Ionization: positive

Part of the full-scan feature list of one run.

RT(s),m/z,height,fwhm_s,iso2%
108,141.006,4.6e1,23,-
109,184.998,6.2e1,13,-
109,101.973,4.6e1,14,-
110,270.112,1.8e2,5,-
110,332.156,1.2e2,5,-
110,124.048,7.5e1,5,-
110,141.969,4.0e1,16,-
112,424.125,2.8e2,8,9
112,408.132,3.6e1,9,-
113,512.151,8.7e1,4,-
114,307.094,8.3e2,5,-
114,613.193,6.2e2,5,-
114,320.109,1.9e2,4,-
114,484.144,1.8e2,5,-
114,182.092,1.7e2,5,-
114,165.066,8.6e1,5,-
114,130.058,7.2e1,6,-
114,335.059,5.2e1,3,-
115,215.994,2.1e2,5,-
115,308.102,2.1e2,5,-
115,101.029,1.9e2,5,-
115,172.001,1.3e2,4,-
115,173.997,6.5e1,4,-
115,294.993,6.0e1,5,-
115,538.157,4.9e1,5,-
115,1064.287,4.4e1,5,-
115,308.598,3.8e1,9,-
116,166.079,4.5e1,3,-
117,210.074,1.3e2,4,-
119,132.107,4.8e2,8,-
119,133.114,6.2e1,8,-
120,121.072,1.6e2,5,-
120,583.202,8.5e1,5,-
120,343.108,8.5e1,7,-
121,508.020,4.3e2,4,57
121,372.135,3.8e2,4,-
121,210.075,3.7e2,4,-
121,160.089,1.4e2,8,-
121,425.048,8.9e1,7,-
121,428.064,8.1e1,7,-
